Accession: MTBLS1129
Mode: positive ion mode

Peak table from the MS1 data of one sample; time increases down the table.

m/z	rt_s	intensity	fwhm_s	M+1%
237.074	3	3.1e3	2	-
230.893	3	3.4e3	2	-
254.997	4	4.0e3	2	-
220.169	5	3.4e3	4	-
230.893	7	3.3e3	5	-
254.997	8	4.0e3	2	-
255.000	8	4.5e3	7	-
241.999	8	3.0e3	12	-
218.977	8	2.6e3	12	-
232.930	9	7.0e3	6	-
291.968	10	3.3e3	6	-
344.881	11	2.6e3	3	-
177.953	11	3.4e3	10	-
263.928	11	2.6e3	4	-
199.188	12	2.7e3	11	-
239.969	13	4.5e3	4	-
282.910	14	3.3e3	5	-
291.964	14	3.3e3	2	-
218.154	14	1.1e4	5	-
255.003	14	4.2e3	2	-
220.169	15	3.7e3	2	-
177.949	15	3.2e3	3	-
263.932	15	2.9e3	11	-
232.930	15	6.5e3	5	-
156.990	16	7.0e3	1	-
115.963	16	3.4e3	2	-
98.962	16	9.4e3	2	-
230.889	16	4.2e3	14	-
100.957	16	3.7e3	2	-
259.143	16	1.7e4	2	-
322.140	16	7.6e3	2	-
301.115	16	7.1e3	1	-
303.113	16	5.2e3	2	20
299.116	16	4.9e3	2	-
324.137	16	2.7e3	2	-
265.146	17	1.6e4	2	-
267.146	17	6.5e3	2	-
208.088	17	4.6e3	1	-
146.165	17	2.2e4	2	8
112.113	17	2.1e4	2	7
215.224	18	5.9e3	2	12
293.121	18	4.2e3	2	-
317.017	18	2.5e3	3	-
145.008	18	7.1e3	2	-
186.037	18	6.1e3	2	-
318.028	18	4.7e3	1	-
177.572	18	4.4e3	2	-
292.981	18	3.3e3	2	-
261.011	18	2.1e4	1	-
303.036	18	1.9e4	1	18
82.014	18	1.9e4	2	13
239.969	18	1.8e4	2	-
198.940	18	1.6e4	2	-
124.041	18	1.4e4	2	-
204.046	18	1.2e4	2	-
125.038	18	9.5e3	2	-
100.548	18	9.5e3	2	-
341.103	18	7.2e3	2	-
216.953	18	5.9e3	2	-
323.093	18	5.7e3	2	-
168.566	18	4.7e3	2	-
240.968	18	4.7e3	2	-
126.998	18	4.7e3	2	-
300.078	18	4.4e3	1	-
168.027	18	4.4e3	2	-
164.067	18	4.4e3	2	-
262.959	18	3.5e3	2	-
159.560	18	3.1e3	2	-
100.025	18	2.7e3	1	-
82.538	18	2.6e3	2	-
247.955	18	2.5e3	4	-
109.076	19	9.5e3	2	-
342.103	19	8.6e3	1	-
126.102	19	7.5e3	2	-
73.532	19	3.0e3	2	-
84.081	19	1.4e4	1	-
299.044	19	1.1e4	1	-
171.150	19	5.2e3	3	-
298.191	19	3.4e3	2	-
443.126	19	1.3e4	1	-
262.140	19	3.0e3	2	-
424.898	19	2.8e3	1	-
562.966	20	2.0e4	1	-
188.176	20	1.3e4	2	-
291.014	20	1.3e4	1	-
459.103	20	1.1e4	1	-
456.845	20	1.0e4	1	-
472.821	20	9.1e3	1	-
436.946	20	8.0e3	1	-
200.042	20	8.0e3	1	-
327.056	20	7.9e3	1	-
322.869	20	7.9e3	1	-
646.930	20	7.4e3	1	-
376.975	20	7.4e3	1	-
440.871	20	7.0e3	1	-
540.811	20	6.5e3	1	-
189.161	20	6.4e3	1	-
662.901	20	6.2e3	1	-
209.049	20	5.9e3	1	-
226.952	20	5.9e3	1	-
338.846	20	5.6e3	1	-
524.836	20	5.5e3	1	-
158.965	20	4.8e3	1	-
205.155	20	4.2e3	2	-
388.860	20	4.2e3	1	-
608.798	20	4.0e3	1	-
252.884	20	2.9e3	2	-
512.784	20	1.9e4	1	-
428.823	20	1.7e4	1	-
714.752	20	1.7e4	1	-
387.009	20	1.7e4	1	-
614.815	20	1.6e4	1	-
698.777	20	1.6e4	1	-
526.760	20	1.6e4	1	-
292.848	20	1.6e4	1	-
124.922	20	1.5e4	1	-
526.927	20	1.3e4	1	-
662.738	20	1.2e4	1	-
530.852	20	9.5e3	1	-
326.889	20	9.4e3	1	-
682.805	20	7.7e3	1	-
371.033	20	7.4e3	1	-
390.947	20	6.7e3	1	-
106.950	20	6.2e3	1	-
197.101	20	5.6e3	2	-
319.020	20	5.5e3	1	-
179.092	20	3.9e3	2	-
213.077	20	1.7e4	2	-
212.853	21	1.4e4	1	-
196.878	21	1.3e4	1	-
180.904	21	4.5e3	1	-
169.985	21	2.0e4	2	-
250.093	21	1.1e4	3	-
385.002	21	1.1e4	1	-
157.109	21	5.2e3	2	-
398.029	21	4.8e3	2	-
187.958	21	2.9e3	2	-
511.906	21	1.8e4	1	-
369.027	21	1.5e4	1	-
642.929	21	1.2e4	2	-
350.930	21	1.0e4	1	-
374.099	21	8.4e3	1	-
162.956	21	7.3e3	2	-
238.046	21	6.9e3	2	-
189.137	21	6.6e3	1	-
353.053	21	6.5e3	1	-
333.183	21	5.7e3	1	-
441.180	21	5.4e3	1	-
483.949	21	4.7e3	2	-
620.943	21	4.6e3	1	-
337.175	21	4.2e3	1	-
855.003	21	4.2e3	1	-
170.092	21	4.0e3	2	-
331.071	21	3.8e3	1	-
630.948	21	3.5e3	2	-
305.002	21	3.4e3	2	-
306.063	21	3.2e3	2	-
152.032	21	3.1e3	2	-
532.003	21	3.0e3	1	-
390.204	21	2.9e3	2	-
592.983	21	2.8e3	2	-
404.217	21	2.5e3	1	-
539.027	22	2.0e4	1	-
435.990	22	1.9e4	1	-
811.039	22	1.6e4	1	-
523.051	22	1.3e4	1	-
290.149	22	1.2e4	2	-
451.962	22	1.0e4	1	-
473.945	22	1.0e4	1	-
125.000	22	9.8e3	1	-
288.986	22	9.4e3	1	-
326.033	22	9.3e3	2	-
241.032	22	9.3e3	2	-
320.977	22	6.8e3	3	-
445.991	22	6.6e3	2	-
467.969	22	6.3e3	1	-
300.063	22	5.9e3	1	-
386.962	22	5.1e3	2	-
336.951	22	4.8e3	3	-
437.989	22	3.7e3	2	-
416.000	22	3.0e3	2	-
361.188	22	2.8e3	2	-
270.067	22	1.4e4	2	-
362.007	22	1.1e4	2	-
159.078	22	1.0e4	2	-
240.054	22	9.1e3	2	-
102.056	22	9.0e3	1	-
313.055	22	8.8e3	2	-
276.157	22	7.2e3	2	-
377.978	22	5.1e3	2	-
391.198	22	4.4e3	2	-
103.038	22	2.9e3	2	-
269.042	22	2.9e3	2	-
509.003	22	2.8e3	2	-
504.183	22	2.7e3	1	-
520.158	22	2.6e3	2	-
631.104	22	2.5e3	1	-
324.048	22	1.7e4	3	-
292.108	22	1.5e4	2	-
310.115	22	6.8e3	2	-
